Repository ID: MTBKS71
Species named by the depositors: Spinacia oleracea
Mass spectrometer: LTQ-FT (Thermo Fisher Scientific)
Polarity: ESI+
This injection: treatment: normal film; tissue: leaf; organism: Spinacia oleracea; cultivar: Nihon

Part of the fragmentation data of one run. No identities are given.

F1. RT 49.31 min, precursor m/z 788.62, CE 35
504.46 100
506.24 73
770.28 39
524.39 32
605.28 24
602.61 23
478.46 23
373.12 23
647.51 22
598.95 18

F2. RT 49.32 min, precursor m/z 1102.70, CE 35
666.24 100
665.26 67
1084.56 37
648.22 31
486.28 21
1044.34 19
485.32 17
647.24 17
496.29 11
892.43 10

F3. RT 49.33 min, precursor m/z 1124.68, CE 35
1066.59 100
1065.57 76
1106.57 26
1105.56 17
995.61 9
994.59 6
1038.57 6
1067.63 5
1096.54 4

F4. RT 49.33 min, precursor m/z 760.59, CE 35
619.46 100
478.41 76
504.31 44
496.43 32
617.66 28
631.10 27
457.23 20
742.37 20
671.19 14
522.57 14

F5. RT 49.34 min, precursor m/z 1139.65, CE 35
1081.48 100
1121.53 37
1082.55 8
1053.53 5
1010.37 5

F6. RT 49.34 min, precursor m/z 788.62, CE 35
506.43 100
504.38 96
524.38 55
603.06 28
615.11 23
522.15 19
498.04 19
264.77 17
690.32 16
589.34 15

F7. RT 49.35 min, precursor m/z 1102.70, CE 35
666.26 100
665.26 69
1084.42 51
1044.36 26
648.32 25
647.31 24
486.19 24
485.26 21
496.36 17
497.33 17

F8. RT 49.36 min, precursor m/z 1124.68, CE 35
1066.56 100
1065.53 55
1106.60 26
1105.61 13
995.51 8
1038.58 6
994.58 5
1067.60 5

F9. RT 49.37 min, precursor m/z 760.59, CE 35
619.69 100
496.33 62
504.30 47
619.08 39
478.47 30
577.56 29
671.30 19
717.14 16
457.25 15
267.36 15

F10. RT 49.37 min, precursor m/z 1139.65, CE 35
1081.54 100
1121.53 37
1082.61 10
1010.59 4

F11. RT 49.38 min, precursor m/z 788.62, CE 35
506.22 100
504.21 95
524.09 86
525.64 21
522.32 19
573.25 19
771.71 17
603.57 15
646.60 13
761.52 13

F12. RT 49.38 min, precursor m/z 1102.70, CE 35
666.34 100
665.30 92
1084.62 54
648.29 36
486.26 28
647.28 28
485.30 26
1044.41 25
497.41 18
496.32 16

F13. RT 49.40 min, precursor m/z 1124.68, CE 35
1066.55 100
1065.59 98
1106.58 28
1105.58 23
994.56 9
995.54 7
1038.56 6
1037.56 5
1067.55 5
863.41 5

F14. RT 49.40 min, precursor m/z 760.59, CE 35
619.46 100
504.35 60
496.34 50
478.18 44
577.59 20
547.21 10
693.29 9
525.80 9
292.47 9
666.92 6

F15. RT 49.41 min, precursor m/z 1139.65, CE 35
1081.49 100
1121.56 38
1082.47 8
1053.53 5

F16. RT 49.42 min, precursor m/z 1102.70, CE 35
666.23 100
665.29 89
1084.52 44
648.31 35
497.31 20
486.22 20
485.25 19
1044.45 19
647.09 15
1083.67 11

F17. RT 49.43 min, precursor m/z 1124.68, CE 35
1066.57 100
1065.54 59
1106.62 27
1105.62 13
995.56 10
1038.59 6
994.56 5
1067.66 5
1037.53 4
864.50 4

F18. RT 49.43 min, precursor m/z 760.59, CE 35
619.52 100
496.34 37
504.41 33
478.49 19
522.39 16
717.25 10
265.15 6
455.13 6
602.00 6
716.09 5

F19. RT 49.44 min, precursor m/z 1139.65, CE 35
1081.51 100
1121.52 36
1082.56 10
1053.59 6
1010.45 5
1122.53 5

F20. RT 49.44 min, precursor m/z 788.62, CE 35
524.46 100
504.18 84
660.51 44
745.49 26
605.48 24
714.72 22
679.68 19
506.49 19
522.16 17
339.30 16

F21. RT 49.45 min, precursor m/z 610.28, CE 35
397.24 100
448.18 97
449.17 24
398.30 24
577.21 22
195.06 17
365.22 15
436.00 12
368.16 11
578.35 10

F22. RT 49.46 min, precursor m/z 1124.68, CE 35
1065.53 100
1066.57 93
1106.56 26
1105.59 23
995.49 9
994.49 9
1038.56 7
1037.55 5
863.50 5
1067.57 4

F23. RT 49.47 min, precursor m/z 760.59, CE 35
478.40 100
619.64 90
496.23 44
611.75 42
522.87 27
577.61 24
607.02 15
351.43 15
419.34 13
504.85 13

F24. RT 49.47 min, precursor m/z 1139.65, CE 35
1081.47 100
1121.56 36
1082.50 9
1053.52 5
1010.43 5

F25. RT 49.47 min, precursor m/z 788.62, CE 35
504.63 100
506.19 37
731.31 31
313.33 29
525.63 28
603.58 27
771.73 22
496.46 21
646.74 20
502.35 20

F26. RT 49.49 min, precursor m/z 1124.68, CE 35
1066.52 100
1065.49 52
1106.57 24
1105.58 13
1067.53 8
995.63 7
1038.60 6
994.59 5

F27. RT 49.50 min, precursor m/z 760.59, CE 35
619.40 100
496.30 94
478.42 46
504.29 41
522.36 20
716.87 17
597.67 13
445.24 11
455.37 9
577.66 9

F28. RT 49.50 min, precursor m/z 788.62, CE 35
504.45 100
524.21 57
506.64 46
603.55 23
615.64 22
577.65 21
771.54 15
339.34 13
753.60 13
507.80 11

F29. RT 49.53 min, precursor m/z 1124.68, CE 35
1066.58 100
1065.56 86
1106.58 30
1105.56 20
995.59 9
994.62 8
1067.51 6
1038.56 6
864.42 4

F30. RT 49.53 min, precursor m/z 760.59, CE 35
619.43 100
504.24 64
478.33 54
496.32 51
720.43 23
385.51 22
339.00 16
577.44 14
392.13 13
730.35 12

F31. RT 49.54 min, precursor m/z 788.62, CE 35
504.33 100
524.44 84
506.18 27
375.87 19
605.69 16
771.53 14
439.37 13
603.61 13
341.56 12
743.26 12

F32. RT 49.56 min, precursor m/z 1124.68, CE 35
1066.55 100
1065.53 64
1106.60 26
1105.55 14
995.53 8
994.54 7
1067.55 6
1038.57 6
1037.54 4

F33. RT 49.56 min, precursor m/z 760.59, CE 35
619.31 100
504.28 95
478.35 41
496.37 32
477.23 10
267.11 10
662.20 8
445.23 6
577.41 6
715.12 5

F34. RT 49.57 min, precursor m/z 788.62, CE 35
504.46 100
506.36 75
524.47 49
505.31 30
599.64 25
658.84 23
625.43 20
656.17 19
595.15 18
771.54 18

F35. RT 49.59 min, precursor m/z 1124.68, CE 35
1066.54 100
1065.53 60
1106.55 26
1105.53 14
995.66 8
1038.59 7
1067.60 6
994.55 6

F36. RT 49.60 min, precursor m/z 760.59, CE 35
478.35 100
619.44 93
577.49 35
542.92 27
376.31 25
504.41 23
742.33 17
605.42 16
448.27 15
419.84 10

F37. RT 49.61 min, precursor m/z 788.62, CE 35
504.26 100
524.44 97
506.36 56
565.27 47
770.69 36
339.38 22
509.40 20
752.61 18
680.13 17
647.63 13

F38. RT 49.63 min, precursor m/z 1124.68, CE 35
1066.56 100
1065.58 54
1106.54 26
1105.55 12
995.54 8
1038.58 7
994.57 6
1067.61 5

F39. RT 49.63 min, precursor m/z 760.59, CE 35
619.45 100
496.11 26
504.27 25
478.38 21
685.68 15
253.28 11
283.20 10
465.31 9
426.48 7
416.92 6

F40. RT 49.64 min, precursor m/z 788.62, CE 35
504.26 100
736.74 28
506.20 22
524.33 20
452.81 17
313.34 12
770.41 12
647.93 11
491.45 11
599.47 9

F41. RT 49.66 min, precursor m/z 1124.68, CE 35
1066.60 100
1065.71 77
1106.59 29
1105.54 14
995.54 9
1038.52 6
994.53 5
1067.64 4

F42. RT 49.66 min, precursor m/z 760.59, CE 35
619.46 100
496.33 50
503.94 47
478.29 34
577.67 33
504.60 29
476.31 18
264.80 16
575.69 13
375.26 12

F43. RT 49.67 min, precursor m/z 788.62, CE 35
524.37 100
504.39 99
506.25 66
451.69 55
577.59 44
333.30 30
769.37 27
501.45 22
415.11 22
560.11 21

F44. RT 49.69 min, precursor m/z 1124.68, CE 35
1066.53 100
1065.51 98
1106.60 26
1105.60 23
994.50 10
995.48 9
1038.57 6
1067.49 6
1037.53 6
863.37 5

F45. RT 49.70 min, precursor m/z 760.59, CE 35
619.37 100
496.47 81
504.36 42
697.14 26
577.51 24
455.33 11
705.77 9
689.40 8
424.29 8
426.19 8

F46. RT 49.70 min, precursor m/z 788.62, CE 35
506.44 100
524.42 76
504.34 42
577.53 29
704.82 21
605.32 16
438.37 14
674.26 13
665.40 11
676.68 11

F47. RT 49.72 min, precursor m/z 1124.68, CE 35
1066.56 100
1065.56 40
1106.58 26
1105.57 9
995.52 9
1038.54 7
1067.62 7

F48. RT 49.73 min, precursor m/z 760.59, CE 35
619.49 100
496.22 61
504.35 42
478.30 27
522.38 15
577.37 12
638.19 10
742.20 10
430.32 9
480.02 8

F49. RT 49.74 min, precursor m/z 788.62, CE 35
504.28 100
524.41 72
605.56 40
599.47 38
659.78 23
647.56 21
770.67 18
491.63 16
615.61 15
506.50 14

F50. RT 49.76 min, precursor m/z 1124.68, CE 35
1066.55 100
1065.60 81
1106.56 27
1105.57 17
995.54 9
994.58 7
1038.55 6
1067.62 6

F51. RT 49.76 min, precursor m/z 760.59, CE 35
619.43 100
504.35 36
496.32 34
478.35 28
577.53 26
457.29 14
507.74 10
731.48 10
544.61 10
605.25 10

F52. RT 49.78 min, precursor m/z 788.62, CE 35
504.41 100
736.88 91
524.29 77
506.38 65
770.33 56
548.58 40
531.25 38
489.63 38
713.73 30
753.50 26

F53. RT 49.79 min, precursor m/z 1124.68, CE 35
1066.55 100
1065.53 74
1106.57 26
1105.59 16
995.60 9
994.56 7
1038.63 7
1067.60 5
1037.60 4

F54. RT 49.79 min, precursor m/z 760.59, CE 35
478.34 100
496.25 81
619.39 79
504.41 51
741.72 50
424.33 41
742.36 35
457.39 30
717.59 29
506.61 27

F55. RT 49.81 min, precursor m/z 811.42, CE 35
736.55 100
680.03 72
666.07 23
722.61 19
787.99 15
737.43 14
727.80 9
680.89 9
793.08 8
794.02 4

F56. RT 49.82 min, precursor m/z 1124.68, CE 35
1066.57 100
1065.66 36
1106.60 26
995.52 8
1067.55 8
1105.67 8
1038.55 7
994.54 4

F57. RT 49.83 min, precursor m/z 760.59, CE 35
619.54 100
504.38 75
717.45 18
496.35 17
478.32 15
577.59 15
502.49 14
742.40 13
617.27 10
306.72 9

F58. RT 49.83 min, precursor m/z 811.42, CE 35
736.99 100
736.27 94
680.42 63
679.72 60
666.05 39
788.12 22
723.00 20
722.33 16
793.06 11
727.62 9

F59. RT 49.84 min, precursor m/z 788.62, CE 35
504.42 100
506.40 35
753.44 30
513.15 21
733.15 17
507.34 15
770.56 14
771.76 14
690.21 14
524.43 12

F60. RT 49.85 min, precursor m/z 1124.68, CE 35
1066.55 100
1065.52 52
1106.59 25
1105.60 13
995.60 7
1038.63 6
994.58 6
1067.62 5

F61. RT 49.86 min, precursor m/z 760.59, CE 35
619.52 100
504.31 99
478.45 73
618.88 46
522.27 23
496.64 21
723.70 20
581.57 18
505.97 17
625.03 17

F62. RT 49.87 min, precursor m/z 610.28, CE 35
448.23 100
397.24 99
449.21 26
577.29 24
398.21 23
195.18 18
436.17 15
365.23 14
368.14 12
236.13 10

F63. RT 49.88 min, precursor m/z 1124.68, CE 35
1066.51 100
1065.47 29
1106.58 23
995.54 8
1105.57 7
1067.51 6
1038.59 6

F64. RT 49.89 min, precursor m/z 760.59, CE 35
619.56 100
496.18 44
478.32 37
504.26 36
577.77 16
733.60 9
522.48 8
445.35 7
437.08 7
577.16 6

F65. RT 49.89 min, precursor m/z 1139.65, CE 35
1081.48 100
1121.52 38
1082.57 7
1010.49 5
1053.55 4

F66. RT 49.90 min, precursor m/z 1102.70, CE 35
666.29 100
665.21 91
1084.55 40
648.33 33
647.23 23
1044.43 23
485.35 16
486.30 16
496.37 13
497.36 12

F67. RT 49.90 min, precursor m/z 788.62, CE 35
524.15 100
730.79 61
524.88 58
504.37 44
313.35 39
676.33 34
732.64 28
506.43 24
511.34 21
257.90 21

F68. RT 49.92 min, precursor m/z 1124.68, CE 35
1066.52 100
1065.47 50
1106.56 28
1105.56 13
995.56 9
1067.52 7
1038.60 7
994.55 4

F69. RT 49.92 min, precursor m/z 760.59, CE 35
496.33 100
619.55 95
478.40 76
504.48 75
577.67 46
732.22 31
553.23 21
522.20 20
713.58 15
430.44 13

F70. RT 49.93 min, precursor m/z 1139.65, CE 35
1081.53 100
1121.54 37
1082.58 8
1053.59 5
1010.43 4

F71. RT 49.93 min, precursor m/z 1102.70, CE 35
666.27 100
665.20 51
1084.59 48
1044.32 32
486.19 20
648.35 18
647.39 15
485.25 14
497.40 12
339.05 11

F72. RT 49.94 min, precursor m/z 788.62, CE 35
504.45 100
646.57 70
524.30 55
769.96 43
603.35 33
736.16 28
266.53 14
673.39 14
616.20 14
578.50 13

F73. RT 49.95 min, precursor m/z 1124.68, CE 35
1066.55 100
1065.56 55
1106.59 26
1105.53 12
995.52 7
1038.51 6
1067.54 5
994.52 5

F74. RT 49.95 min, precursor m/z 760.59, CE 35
504.38 100
619.45 74
478.64 28
577.33 22
455.05 17
496.29 17
454.24 16
524.35 14
457.40 10
714.89 9

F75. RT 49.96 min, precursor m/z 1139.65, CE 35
1081.53 100
1121.53 40
1082.57 9
1010.37 4

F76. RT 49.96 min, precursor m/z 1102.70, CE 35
665.25 100
666.26 96
1084.61 41
647.25 37
648.32 29
485.22 28
486.25 26
496.37 21
497.44 17
1044.43 15

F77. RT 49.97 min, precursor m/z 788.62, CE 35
506.46 100
504.25 81
652.30 41
524.18 39
769.64 39
728.14 36
770.49 34
479.45 32
525.22 32
478.34 31

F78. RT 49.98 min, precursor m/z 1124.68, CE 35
1066.55 100
1065.61 88
1106.56 26
1105.53 20
995.60 8
994.51 8
1038.55 7
1037.52 5
1067.57 4

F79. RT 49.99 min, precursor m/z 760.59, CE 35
619.49 100
496.39 61
504.39 57
478.53 31
495.78 15
521.25 12
522.26 11
685.82 10
740.98 9
499.40 8

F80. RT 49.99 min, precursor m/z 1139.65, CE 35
1081.50 100
1121.52 39
1082.60 7
1010.51 5
1053.58 5

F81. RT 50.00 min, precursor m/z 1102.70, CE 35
665.25 100
666.25 89
1084.50 35
647.26 30
485.27 30
648.32 29
486.16 21
496.32 20
1044.41 16
1083.62 15

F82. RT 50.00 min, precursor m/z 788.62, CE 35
506.31 100
504.35 61
757.51 57
574.17 46
524.10 45
605.53 40
599.21 36
445.24 34
515.15 30
597.24 21

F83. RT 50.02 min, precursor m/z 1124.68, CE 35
1065.57 100
1066.55 81
1105.61 23
1106.59 21
994.55 8
995.65 7
1038.61 5
1037.61 5
863.55 4

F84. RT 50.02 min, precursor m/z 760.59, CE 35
496.34 100
619.50 42
504.37 20
631.49 13
559.26 11
738.47 11
577.23 10
726.09 9
732.30 9
647.36 8

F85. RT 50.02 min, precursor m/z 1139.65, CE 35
1081.50 100
1121.50 39
1082.47 8
1010.45 5
1053.50 5

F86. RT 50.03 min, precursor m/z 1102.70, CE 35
666.31 100
665.22 75
1084.37 49
648.28 25
496.37 22
485.36 21
486.33 21
1044.25 20
647.16 19
497.33 13

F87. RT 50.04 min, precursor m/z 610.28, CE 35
448.17 100
397.22 93
398.32 25
577.23 22
449.21 22
195.13 16
365.24 15
436.05 12
368.18 11
236.18 9

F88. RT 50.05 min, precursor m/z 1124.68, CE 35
1066.60 100
1065.75 49
1106.59 29
995.52 11
1105.56 8
1067.61 7
1038.66 6
994.53 5
1096.61 4

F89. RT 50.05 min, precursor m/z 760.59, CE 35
504.36 100
478.18 43
619.44 33
496.38 28
457.53 17
688.17 13
743.86 12
605.69 9
739.41 8
709.07 7

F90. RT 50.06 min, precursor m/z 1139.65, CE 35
1081.49 100
1121.55 38
1082.51 8
1010.44 5

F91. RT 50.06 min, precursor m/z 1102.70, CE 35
666.31 100
665.21 95
1084.61 46
647.19 38
485.22 34
648.32 32
486.21 27
1044.43 26
496.21 20
497.34 19

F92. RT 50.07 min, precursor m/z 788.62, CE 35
771.55 100
507.23 96
504.38 89
524.50 41
506.36 40
753.68 40
736.79 38
603.67 38
732.67 35
769.30 28

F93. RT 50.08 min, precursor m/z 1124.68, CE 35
1066.55 100
1065.52 70
1106.56 29
1105.55 15
995.60 9
1038.58 7
994.59 7
1037.60 4
1067.56 4

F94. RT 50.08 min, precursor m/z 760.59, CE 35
619.42 100
504.40 51
496.40 33
478.20 25
577.38 11
465.18 10
664.71 10
424.08 9
742.81 8
335.48 8

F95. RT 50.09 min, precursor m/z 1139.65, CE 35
1081.46 100
1121.52 37
1082.60 6
1053.46 4
1010.54 4

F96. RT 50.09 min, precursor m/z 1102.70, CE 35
665.24 100
666.31 89
1084.64 37
647.19 32
648.33 32
486.28 24
485.25 23
1083.82 23
1044.45 18
496.31 17

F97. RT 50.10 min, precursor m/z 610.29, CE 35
448.19 100
397.18 96
449.18 26
398.23 23
577.24 20
195.12 18
365.21 14
436.20 13
368.13 11
236.17 10

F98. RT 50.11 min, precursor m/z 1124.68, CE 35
1066.54 100
1065.54 69
1106.59 27
1105.59 17
995.51 9
1038.55 6
994.53 6
1067.48 5
1037.56 4
1096.56 4

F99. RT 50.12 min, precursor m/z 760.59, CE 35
619.45 100
504.03 82
478.32 71
496.37 35
455.38 17
535.36 11
577.40 10
250.08 9
283.12 9
697.32 6

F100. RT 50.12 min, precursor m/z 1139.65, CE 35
1081.47 100
1121.52 38
1082.59 7
1010.50 6
1053.52 4
